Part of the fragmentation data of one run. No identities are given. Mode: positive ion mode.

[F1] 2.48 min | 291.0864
139.041 / 100
165.056 / 46
123.044 / 39
207.064 / 39
169.051 / 25
208.067 / 23
161.059 / 19
184.127 / 18
273.075 / 15
205.091 / 15
254.140 / 14
200.050 / 14
281.087 / 14
267.083 / 14

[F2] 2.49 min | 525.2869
525.290 / 100
283.117 / 8
393.214 / 8
267.124 / 7
455.005 / 6
321.100 / 6
515.172 / 6
300.199 / 6
211.029 / 6
278.008 / 6
133.084 / 5
495.883 / 5
337.169 / 5
411.186 / 5

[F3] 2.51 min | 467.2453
467.249 / 100
210.134 / 14
283.146 / 9
280.126 / 9
281.122 / 7
279.125 / 6
120.079 / 5
347.672 / 5
461.750 / 5
198.129 / 5
387.117 / 5
437.124 / 5
193.129 / 5
324.152 / 5

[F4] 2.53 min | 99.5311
78.997 / 100
97.028 / 100
79.015 / 78
87.000 / 74
88.020 / 74

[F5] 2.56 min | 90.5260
88.023 / 100
90.528 / 48

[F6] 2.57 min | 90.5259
90.525 / 100
79.017 / 63
88.024 / 57
81.516 / 35
88.527 / 27
88.628 / 17

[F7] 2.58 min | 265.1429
105.069 / 100
249.113 / 91
137.959 / 59
135.018 / 56
178.069 / 55
210.055 / 55
174.065 / 54
237.152 / 54
115.051 / 53
153.089 / 52
220.098 / 52
119.087 / 50
209.133 / 50
205.126 / 49

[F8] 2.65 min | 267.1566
249.113 / 100
267.157 / 58
249.150 / 30
250.115 / 29
187.072 / 27
231.110 / 22
264.090 / 19
224.080 / 18
173.089 / 16
216.080 / 15
234.045 / 15
99.046 / 14
127.074 / 14
225.047 / 14

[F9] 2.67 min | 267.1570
249.115 / 100
267.158 / 79
250.112 / 20
231.130 / 15
189.088 / 14
159.082 / 12
215.139 / 10
242.815 / 10
226.102 / 10
260.145 / 10
174.073 / 9
184.105 / 9
209.118 / 9
220.110 / 9

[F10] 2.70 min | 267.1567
267.156 / 100
249.113 / 56
159.083 / 17
175.079 / 14
187.076 / 14
250.116 / 12
226.112 / 11
161.060 / 11
123.099 / 10
251.109 / 10
104.060 / 10
84.084 / 9
145.097 / 9
259.107 / 9

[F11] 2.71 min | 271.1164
167.104 / 100
229.220 / 87
161.069 / 79
209.113 / 79
255.124 / 76
261.135 / 74
183.078 / 71
147.086 / 70
227.103 / 67
233.002 / 66
205.092 / 65
235.136 / 65
249.119 / 65
239.080 / 64

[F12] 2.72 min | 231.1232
231.122 / 100
213.110 / 81
213.047 / 46
145.044 / 39
192.091 / 39
130.069 / 39
223.087 / 36
110.035 / 35
206.108 / 35
162.059 / 34
199.066 / 34
178.119 / 33
175.099 / 33
106.032 / 32

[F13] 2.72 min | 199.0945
199.094 / 100
180.058 / 13
97.972 / 12
97.105 / 11
174.091 / 11
155.068 / 11
144.039 / 11
168.047 / 11
195.073 / 10
95.049 / 10
153.089 / 10
164.042 / 10
101.049 / 9
110.043 / 9

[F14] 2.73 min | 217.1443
217.143 / 100
196.083 / 35
204.084 / 34
97.103 / 31
205.098 / 26
187.070 / 23
153.027 / 21
205.075 / 21
193.105 / 20
203.093 / 19
159.101 / 18
164.070 / 18
101.057 / 18
172.052 / 18

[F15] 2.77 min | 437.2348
437.236 / 100
435.224 / 11
249.115 / 9
167.068 / 8
235.117 / 8
173.137 / 7
360.663 / 7
320.095 / 7
333.109 / 7
411.113 / 7
237.062 / 7
233.081 / 6
293.151 / 6
319.154 / 6

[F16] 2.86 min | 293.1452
293.143 / 100
271.131 / 17
275.147 / 14
155.106 / 8
196.088 / 7
175.080 / 7
173.119 / 7
205.090 / 7
215.055 / 6
207.059 / 6
229.150 / 6
277.094 / 5
189.045 / 5
182.067 / 5

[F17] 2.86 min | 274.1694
133.087 / 100
89.060 / 52
80.051 / 37
177.117 / 33
255.166 / 31
188.102 / 31
124.083 / 31
155.098 / 31
215.131 / 29
102.072 / 29
184.140 / 29
191.045 / 27
259.084 / 27
109.100 / 27

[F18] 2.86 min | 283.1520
283.150 / 100
166.093 / 53
267.173 / 46
89.059 / 36
133.087 / 32
181.054 / 32
265.142 / 27
265.179 / 27
121.025 / 21
144.075 / 21
125.060 / 20
223.861 / 20
210.113 / 19
167.070 / 19

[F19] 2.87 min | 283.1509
283.150 / 100
123.044 / 67
182.055 / 28
267.169 / 24
207.099 / 23
239.961 / 22
265.142 / 21
225.114 / 21
270.068 / 20
265.178 / 18
178.055 / 18
192.105 / 17
194.060 / 17
127.036 / 17

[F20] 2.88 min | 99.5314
79.018 / 100
87.011 / 93
97.034 / 93
88.024 / 83
97.009 / 83
91.027 / 81
91.968 / 47
82.018 / 40

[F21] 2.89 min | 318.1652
318.165 / 100
305.105 / 20
89.061 / 14
133.089 / 14
181.050 / 12
155.100 / 10
316.659 / 10
114.938 / 9
228.052 / 9
269.103 / 9
166.090 / 9
97.032 / 9
232.110 / 9
191.152 / 9

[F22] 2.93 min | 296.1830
133.088 / 100
199.128 / 73
279.133 / 67
89.061 / 65
155.097 / 61
102.066 / 53
137.063 / 49
133.067 / 43
139.052 / 36
124.080 / 35
202.121 / 32
261.125 / 31
164.105 / 28
110.979 / 27

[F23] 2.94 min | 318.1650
318.166 / 100
301.156 / 17
168.104 / 17
177.111 / 13
89.059 / 13
177.051 / 13
305.099 / 12
102.066 / 12
302.150 / 10
290.153 / 9
107.070 / 9
241.085 / 9
263.172 / 9
303.081 / 9

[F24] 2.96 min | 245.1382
245.139 / 100
97.100 / 30
189.111 / 23
227.128 / 22
125.098 / 21
171.101 / 20
221.008 / 15
170.110 / 11
210.081 / 8
111.044 / 8
139.114 / 8
97.119 / 7
190.116 / 7
229.129 / 7

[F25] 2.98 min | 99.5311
90.528 / 100
96.006 / 67
81.522 / 57
88.026 / 55
97.513 / 51
99.530 / 51
89.503 / 43
90.005 / 38
89.373 / 23
89.548 / 19

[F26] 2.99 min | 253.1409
253.143 / 100
232.049 / 10
223.078 / 10
237.114 / 10
189.085 / 9
109.063 / 9
133.083 / 9
189.135 / 9
159.048 / 9
99.048 / 9
195.076 / 9
209.123 / 9
208.150 / 8
248.072 / 8

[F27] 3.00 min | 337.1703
337.169 / 100
335.143 / 38
166.091 / 32
233.068 / 28
317.143 / 28
197.132 / 27
181.050 / 24
177.088 / 23
277.165 / 20
283.094 / 19
275.128 / 19
243.141 / 19
249.154 / 19
144.075 / 18

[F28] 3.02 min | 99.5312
89.000 / 100
88.027 / 96
98.005 / 89
97.023 / 85
79.020 / 74
78.997 / 67
91.029 / 36

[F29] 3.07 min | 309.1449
307.153 / 100
139.049 / 53
99.046 / 43
307.112 / 43
269.092 / 38
254.076 / 35
256.110 / 34
263.078 / 33
138.071 / 32
230.067 / 32
251.138 / 29
201.017 / 28
208.210 / 28
176.972 / 27

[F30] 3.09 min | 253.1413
253.143 / 100
166.126 / 19
235.130 / 14
168.897 / 11
198.132 / 11
153.087 / 10
152.081 / 9
169.083 / 9
125.036 / 9
211.054 / 9
95.049 / 9
128.952 / 9
157.107 / 8
168.016 / 8

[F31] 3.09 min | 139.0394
121.029 / 100
139.039 / 87
122.032 / 9
97.059 / 8
82.027 / 7
120.876 / 6
120.933 / 4
121.069 / 3
121.144 / 2
120.907 / 2

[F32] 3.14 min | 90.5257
88.022 / 100
90.527 / 45
79.018 / 30
88.379 / 20

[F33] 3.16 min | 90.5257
88.019 / 100
79.022 / 72
82.022 / 45
80.992 / 40

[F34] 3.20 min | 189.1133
189.112 / 100
171.102 / 95
125.098 / 37
97.101 / 30
153.090 / 14
143.104 / 11
107.087 / 10
126.101 / 8
135.082 / 8
101.061 / 4
144.006 / 4
158.943 / 4
172.106 / 4
99.081 / 4

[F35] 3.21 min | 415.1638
133.088 / 100
415.161 / 74
263.077 / 65
324.110 / 48
89.059 / 46
254.145 / 45
210.120 / 40
227.058 / 38
125.094 / 37
209.042 / 37
232.132 / 35
188.101 / 34
413.247 / 33
395.229 / 31

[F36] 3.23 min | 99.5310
88.022 / 100
79.996 / 84
97.027 / 78
79.016 / 71
90.948 / 51

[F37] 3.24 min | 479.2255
187.110 / 100
281.157 / 99
107.050 / 87
133.063 / 63
297.109 / 62
147.077 / 61
290.150 / 60
477.261 / 57
121.067 / 51
368.171 / 50
471.824 / 47
357.142 / 46
291.083 / 45
477.330 / 45

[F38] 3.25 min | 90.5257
88.024 / 100
79.018 / 86
82.018 / 52
88.091 / 15

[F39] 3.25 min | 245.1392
245.140 / 100
227.127 / 65
125.072 / 58
209.116 / 58
163.111 / 55
202.057 / 49
193.044 / 47
191.105 / 45
205.132 / 43
139.112 / 37
173.098 / 35
131.086 / 34
181.116 / 34
145.100 / 32

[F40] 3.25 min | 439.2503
437.246 / 100
166.092 / 39
439.246 / 30
133.083 / 27
188.102 / 26
89.062 / 25
144.076 / 23
210.118 / 20
423.241 / 18
153.018 / 18
232.127 / 18
175.104 / 15
373.095 / 14
329.139 / 14

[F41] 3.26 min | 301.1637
301.164 / 100
227.128 / 30
147.127 / 29
163.114 / 27
181.124 / 26
283.166 / 24
209.122 / 24
267.199 / 22
191.103 / 21
270.078 / 20
241.082 / 19
149.103 / 19
283.225 / 19
270.130 / 18

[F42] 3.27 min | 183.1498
156.140 / 100
183.151 / 84
159.966 / 26
162.070 / 21
157.142 / 19
173.087 / 14
151.051 / 12
120.051 / 12
163.054 / 12
117.975 / 11
108.030 / 10
143.996 / 10
141.067 / 10
161.974 / 10

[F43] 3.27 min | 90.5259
88.025 / 100
79.015 / 38
80.019 / 29
82.011 / 7

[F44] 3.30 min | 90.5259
79.019 / 100
88.023 / 89
78.988 / 68
82.008 / 17

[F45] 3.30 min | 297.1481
279.137 / 100
133.064 / 70
107.050 / 59
257.260 / 51
237.091 / 46
219.084 / 45
261.131 / 41
223.073 / 36
143.109 / 33
287.124 / 30
172.055 / 29
181.050 / 29
245.153 / 28
252.113 / 28

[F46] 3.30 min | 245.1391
205.130 / 100
245.143 / 61
227.130 / 37
179.119 / 31
235.048 / 29
226.115 / 25
181.048 / 25
178.119 / 23
212.140 / 23
221.044 / 23
127.074 / 21
206.131 / 21
189.042 / 20
228.132 / 20

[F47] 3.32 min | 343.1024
181.048 / 100
295.135 / 85
137.060 / 78
327.155 / 78
341.270 / 54
325.088 / 47
182.051 / 44
163.078 / 42
175.075 / 35
313.093 / 35
219.019 / 35
328.120 / 35
197.016 / 34
307.194 / 33

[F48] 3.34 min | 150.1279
150.128 / 100
132.006 / 7
136.160 / 3
124.057 / 3
112.901 / 3
135.105 / 3
136.998 / 3
139.011 / 3
131.012 / 3
105.035 / 3
136.109 / 2
136.967 / 2
120.084 / 2
141.057 / 2

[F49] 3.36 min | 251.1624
251.163 / 100
233.072 / 8
206.091 / 6
238.779 / 6
131.054 / 6
170.074 / 6
220.095 / 6
206.137 / 6
169.081 / 6
175.104 / 6
221.112 / 6
236.068 / 5
190.025 / 5
209.082 / 5

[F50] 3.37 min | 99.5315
87.005 / 100
88.024 / 86
88.002 / 78

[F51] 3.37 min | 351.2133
351.215 / 100
333.201 / 30
328.080 / 25
181.047 / 23
331.068 / 17
267.087 / 16
333.266 / 16
320.098 / 15
341.138 / 15
248.078 / 14
192.147 / 14
283.108 / 14
305.159 / 14
258.934 / 14

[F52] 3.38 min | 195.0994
195.099 / 100
84.968 / 19
177.119 / 17
147.055 / 17
167.117 / 16
173.045 / 16
185.088 / 16
186.049 / 16
193.083 / 16
150.063 / 15
142.987 / 14
153.055 / 14
164.063 / 14
192.959 / 13

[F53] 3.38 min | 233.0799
233.081 / 100
151.059 / 26
157.986 / 26
205.109 / 24
123.083 / 22
127.079 / 22
211.104 / 21
222.081 / 21
222.108 / 20
127.056 / 20
134.046 / 20
143.074 / 20
204.150 / 19
151.081 / 19

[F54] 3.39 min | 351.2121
351.214 / 100
315.194 / 9
205.103 / 7
333.204 / 7
226.085 / 6
341.068 / 6
221.121 / 6
207.133 / 6
103.056 / 6
319.080 / 5
310.107 / 5
267.090 / 5
201.005 / 5
257.077 / 5

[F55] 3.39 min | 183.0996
183.099 / 100
156.140 / 25
140.005 / 17
94.004 / 16
169.078 / 16
155.022 / 16
167.024 / 16
117.986 / 15
137.056 / 15
84.961 / 15
140.045 / 15
110.104 / 15
160.028 / 15
167.112 / 15

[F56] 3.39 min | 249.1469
249.148 / 100
216.031 / 9
189.099 / 9
178.077 / 8
193.083 / 8
216.060 / 7
176.077 / 7
216.101 / 7
217.085 / 7
242.093 / 7
158.061 / 7
137.061 / 7
231.137 / 7
238.087 / 7

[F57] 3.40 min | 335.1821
335.185 / 100
326.096 / 10
279.117 / 8
123.046 / 7
96.018 / 7
225.089 / 7
278.111 / 6
305.129 / 6
171.121 / 6
283.088 / 6
238.118 / 6
257.080 / 6
312.062 / 6
301.089 / 6

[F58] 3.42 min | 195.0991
195.102 / 100
174.073 / 17
175.051 / 17
117.026 / 17
186.179 / 16
107.047 / 15
178.013 / 15
95.088 / 14
131.946 / 14
164.062 / 14
139.039 / 13
154.974 / 13
177.098 / 13
133.066 / 12

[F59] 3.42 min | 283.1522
283.151 / 100
247.134 / 56
202.078 / 46
214.087 / 42
123.101 / 38
118.965 / 35
145.034 / 34
276.090 / 33
281.290 / 33
97.027 / 33
277.112 / 33
176.082 / 32
207.212 / 32
183.119 / 32

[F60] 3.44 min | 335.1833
335.184 / 100
167.069 / 29
168.072 / 14
319.145 / 13
137.063 / 11
235.142 / 10
263.166 / 9
180.981 / 9
189.101 / 9
84.088 / 9
237.148 / 9
307.184 / 9
109.064 / 9
317.205 / 9

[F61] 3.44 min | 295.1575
295.154 / 100
109.062 / 29
231.173 / 20
285.168 / 19
293.137 / 19
265.093 / 18
161.059 / 18
227.094 / 18
293.216 / 18
267.083 / 17
277.151 / 17
200.115 / 17
201.008 / 16
277.184 / 16

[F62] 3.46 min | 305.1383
305.139 / 100
168.050 / 24
176.093 / 23
303.203 / 22
111.042 / 21
258.091 / 21
170.159 / 21
245.066 / 20
270.117 / 20
135.041 / 19
223.105 / 19
276.103 / 19
182.048 / 19
210.119 / 19

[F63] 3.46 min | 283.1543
283.156 / 100
264.174 / 82
99.046 / 70
243.122 / 57
265.141 / 55
266.265 / 51
172.073 / 49
248.122 / 49
125.059 / 46
257.128 / 46
281.188 / 46
109.067 / 45
83.096 / 44
75.048 / 44

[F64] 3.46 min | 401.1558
401.159 / 100
399.170 / 41
399.223 / 36
383.237 / 27
237.063 / 26
392.236 / 26
201.076 / 23
335.118 / 23
199.077 / 23
194.113 / 22
376.107 / 21
381.224 / 21
161.060 / 21
365.180 / 20

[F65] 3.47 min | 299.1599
257.251 / 100
139.076 / 95
239.251 / 90
250.136 / 89
268.118 / 84
99.048 / 80
230.098 / 79
233.087 / 79
199.077 / 78
237.124 / 77
163.059 / 75
207.078 / 75
240.125 / 74
283.151 / 74

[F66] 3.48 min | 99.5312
79.018 / 100
97.028 / 93
78.999 / 85
88.003 / 79
88.018 / 69

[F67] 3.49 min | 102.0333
88.024 / 100
97.028 / 59
79.018 / 58
90.024 / 18
80.016 / 16
91.023 / 16
82.026 / 15
89.999 / 14
91.920 / 10
79.069 / 4
97.062 / 4

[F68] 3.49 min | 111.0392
88.023 / 100
97.029 / 76
91.035 / 50
88.004 / 50
99.015 / 49
100.035 / 48
98.003 / 46
79.017 / 44
109.021 / 38
96.006 / 36
87.004 / 34
103.902 / 34
101.011 / 32
100.009 / 30

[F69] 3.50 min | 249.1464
249.147 / 100
241.102 / 10
220.092 / 9
239.117 / 9
183.094 / 8
222.276 / 8
216.092 / 8
228.085 / 8
198.051 / 8
227.109 / 8
210.064 / 8
150.026 / 8
237.081 / 8
239.145 / 8

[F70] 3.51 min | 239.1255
239.123 / 100
186.061 / 56
177.087 / 40
194.058 / 37
177.057 / 36
107.050 / 32
193.086 / 31
192.075 / 29
110.104 / 29
187.063 / 28
133.103 / 28
229.093 / 28
176.984 / 27
208.081 / 27

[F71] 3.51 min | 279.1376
279.137 / 100
200.089 / 66
216.048 / 63
85.025 / 60
149.024 / 60
238.118 / 59
273.108 / 58
181.066 / 56
141.064 / 53
121.084 / 52
101.029 / 51
203.045 / 51
158.046 / 50
233.099 / 47

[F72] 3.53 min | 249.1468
249.146 / 100
219.072 / 16
202.141 / 15
217.105 / 15
136.067 / 15
210.070 / 14
213.107 / 14
105.035 / 13
166.077 / 13
211.075 / 13
225.092 / 13
155.919 / 12
247.057 / 12
128.950 / 12

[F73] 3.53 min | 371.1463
371.147 / 100
369.189 / 50
137.100 / 35
123.044 / 35
203.002 / 33
369.212 / 32
352.169 / 31
369.269 / 31
97.065 / 31
260.107 / 31
165.127 / 30
229.081 / 30
209.099 / 29
281.122 / 29

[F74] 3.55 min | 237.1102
237.112 / 100
135.083 / 11
95.088 / 11
214.081 / 11
226.102 / 11
220.136 / 11
227.091 / 10
109.062 / 10
219.107 / 10
151.042 / 10
197.002 / 9
176.051 / 9
101.059 / 8
210.064 / 8

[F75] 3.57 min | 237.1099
237.111 / 100
209.067 / 4
202.073 / 3
227.085 / 3
188.208 / 3
219.147 / 3
183.064 / 3
201.096 / 3
182.075 / 3
214.128 / 3
81.071 / 3
99.009 / 3
162.072 / 3
151.010 / 2

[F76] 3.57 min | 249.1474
190.001 / 100
249.145 / 79
210.107 / 73
134.104 / 63
141.041 / 60
216.101 / 60
236.105 / 57
201.099 / 51
230.094 / 51
125.063 / 49
146.041 / 49
165.096 / 49
233.140 / 49
112.988 / 48

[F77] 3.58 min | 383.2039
381.227 / 100
290.209 / 69
181.082 / 56
123.043 / 55
363.182 / 54
350.240 / 46
237.111 / 45
381.184 / 43
223.147 / 42
367.244 / 41
373.106 / 41
210.116 / 40
371.129 / 39
209.081 / 37

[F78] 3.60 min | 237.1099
237.110 / 100
195.095 / 26
188.066 / 13
89.061 / 13
169.022 / 12
198.051 / 11
167.038 / 11
195.998 / 11
163.036 / 10
196.112 / 10
195.204 / 10
141.083 / 9
220.136 / 9
221.080 / 9

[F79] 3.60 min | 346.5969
317.078 / 100
95.083 / 92
211.134 / 80
169.115 / 80
287.089 / 74
155.112 / 73
262.134 / 69
211.043 / 64
163.085 / 62
149.140 / 61
247.004 / 58
336.080 / 56
174.123 / 55
185.011 / 55

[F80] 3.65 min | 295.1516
295.153 / 100
249.106 / 32
279.199 / 24
203.076 / 19
276.086 / 19
282.144 / 18
236.071 / 18
107.084 / 17
258.144 / 17
263.108 / 17
115.043 / 17
85.065 / 16
244.086 / 16
253.078 / 16

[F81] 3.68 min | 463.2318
282.156 / 100
107.049 / 92
463.235 / 74
391.176 / 71
461.208 / 71
409.195 / 65
281.150 / 63
197.058 / 59
457.228 / 51
147.077 / 50
252.129 / 50
274.132 / 50
405.664 / 50
350.194 / 49

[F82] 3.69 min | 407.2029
407.204 / 100
205.083 / 16
251.126 / 13
363.222 / 13
405.185 / 11
121.063 / 11
178.085 / 10
153.057 / 9
378.872 / 9
257.070 / 9
215.136 / 8
266.170 / 8
394.103 / 8
175.043 / 8

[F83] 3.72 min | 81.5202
79.017 / 100
79.333 / 5

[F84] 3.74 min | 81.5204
79.020 / 100
79.514 / 51
79.266 / 13

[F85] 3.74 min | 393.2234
393.220 / 100
373.187 / 28
203.096 / 22
377.218 / 19
144.080 / 18
102.066 / 17
391.210 / 17
173.093 / 17
165.096 / 16
368.038 / 16
246.139 / 16
250.086 / 16
359.343 / 16
303.182 / 15

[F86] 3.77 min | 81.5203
79.018 / 100
79.984 / 20
79.465 / 11
79.406 / 7

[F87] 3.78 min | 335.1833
335.184 / 100
85.107 / 9
262.140 / 9
225.095 / 9
133.110 / 9
296.044 / 9
266.151 / 8
259.075 / 8
256.174 / 8
219.072 / 8
187.142 / 8
307.041 / 8
328.697 / 8
225.030 / 7

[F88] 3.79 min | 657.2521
181.050 / 100
415.130 / 43
239.092 / 38
655.322 / 28
343.106 / 26
243.153 / 26
347.115 / 25
270.140 / 23
251.078 / 22
277.142 / 22
383.207 / 22
412.135 / 22
157.075 / 21
214.075 / 21

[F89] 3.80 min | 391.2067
391.209 / 100
217.083 / 29
389.186 / 26
251.128 / 14
248.132 / 14
213.086 / 13
354.263 / 13
379.116 / 12
176.987 / 12
245.137 / 12
253.205 / 12
376.176 / 12
333.197 / 12
382.191 / 12

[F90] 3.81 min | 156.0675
95.086 / 100
137.099 / 69
85.029 / 38
109.037 / 35
131.033 / 33
93.073 / 30
119.084 / 30
136.058 / 29
156.071 / 29
115.964 / 27
91.060 / 26
139.067 / 26
133.979 / 26
154.015 / 26

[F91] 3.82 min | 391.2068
391.211 / 100
149.021 / 57
371.216 / 57
217.077 / 51
85.065 / 48
287.100 / 48
160.997 / 45
181.040 / 45
215.128 / 44
246.082 / 44
253.040 / 43
245.131 / 42
233.111 / 41
283.132 / 41

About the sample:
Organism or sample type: Homo sapiens
MS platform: maXis
Method: maXis Impact, ESI positive
Time: 4 months after first collection (Time2)
Extract: ethanol-water (1:1)
Material: hand skin swab
Data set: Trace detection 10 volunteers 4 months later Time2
